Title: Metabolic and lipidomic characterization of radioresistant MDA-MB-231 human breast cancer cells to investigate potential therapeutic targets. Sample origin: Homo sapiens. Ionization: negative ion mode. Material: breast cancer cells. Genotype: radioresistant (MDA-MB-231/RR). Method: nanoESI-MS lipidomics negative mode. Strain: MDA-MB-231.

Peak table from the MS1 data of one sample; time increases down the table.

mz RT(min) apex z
600.8 0.58 2.5e3 1
638.5 0.58 2.3e3 -
1071.5 0.58 2.0e3 1
1053.5 0.58 1.8e3 -
649.1 0.58 1.8e3 -
732.1 0.58 1.7e3 -
1103.3 0.58 1.3e3 -
1014.5 0.58 2.7e3 -
778.5 0.58 2.7e3 -
638.2 0.58 2.4e3 -
1092.5 0.58 2.3e3 -
872.6 0.58 2.3e3 -
767.7 0.58 2.1e3 -
621.1 0.58 2.0e3 -
627.2 0.58 2.0e3 -
862.7 0.58 1.9e3 -
843.5 0.58 1.8e3 -
1013.7 0.58 1.8e3 -
666.2 0.58 1.7e3 -
657.1 0.58 1.7e3 -
734.2 0.58 1.4e3 -
551.1 0.58 3.9e3 -
540.0 0.58 3.7e3 -
792.3 0.58 3.0e3 -
569.3 0.58 3.0e3 -
820.3 0.58 2.7e3 -
552.9 0.58 2.4e3 -
604.7 0.58 2.3e3 -
641.3 0.58 2.2e3 -
643.2 0.58 2.1e3 -
865.6 0.58 2.0e3 -
548.1 0.58 2.0e3 -
1085.1 0.58 2.0e3 -
1074.9 0.58 1.7e3 -
644.2 0.58 1.7e3 -
1072.2 0.58 1.6e3 -
1056.6 0.58 1.6e3 -
1079.4 0.58 1.4e3 -
525.3 0.58 1.4e3 -
508.6 0.58 2.9e3 -
1036.8 0.58 2.4e3 -
830.5 0.58 2.3e3 -
866.4 0.58 2.1e3 -
654.9 0.58 2.0e3 -
1081.5 0.58 2.0e3 -
884.7 0.58 1.8e3 -
772.1 0.58 1.7e3 -
1045.6 0.58 1.6e3 -
633.9 0.59 3.3e3 -
888.6 0.59 3.1e3 -
1063.5 0.59 2.8e3 -
596.8 0.59 2.7e3 -
1012.1 0.59 2.5e3 -
642.0 0.59 2.4e3 -
1059.7 0.59 2.3e3 -
1044.0 0.59 2.3e3 -
1095.1 0.59 2.2e3 -
1061.4 0.59 2.2e3 -
1032.4 0.59 2.2e3 -
1028.5 0.59 1.9e3 -
622.0 0.59 1.9e3 -
778.8 0.59 1.6e3 -
750.5 0.59 3.6e3 -
1063.2 0.59 3.5e3 -
655.6 0.59 2.2e3 -
1060.1 0.59 2.1e3 -
1054.0 0.59 2.1e3 -
804.9 0.59 2.1e3 -
550.7 0.59 2.0e3 -
1011.6 0.59 1.7e3 -
1096.5 0.59 1.6e3 -
580.6 0.59 3.4e3 -
819.7 0.59 3.4e3 -
861.6 0.59 3.1e3 -
1061.1 0.59 3.0e3 -
510.6 0.59 2.7e3 -
742.5 0.59 2.7e3 -
1069.0 0.59 2.4e3 -
888.7 0.59 2.4e3 -
1037.3 0.59 2.3e3 -
1014.1 0.59 2.1e3 -
635.2 0.59 2.0e3 -
793.4 0.59 1.9e3 -
1077.4 0.59 1.8e3 -
626.8 0.59 1.7e3 -
1074.7 0.59 1.5e3 1
766.5 0.59 3.7e3 -
618.8 0.59 2.7e3 -
693.5 0.59 2.5e3 -
1057.4 0.59 2.2e3 -
656.0 0.59 2.1e3 -
876.6 0.59 1.9e3 -
1056.2 0.59 1.8e3 -
1087.8 0.59 1.8e3 -
845.3 0.59 1.8e3 -
554.9 0.59 1.8e3 -
1044.2 0.59 1.8e3 -
1035.4 0.59 1.7e3 -
1077.0 0.59 1.6e3 -
847.5 0.59 1.5e3 -
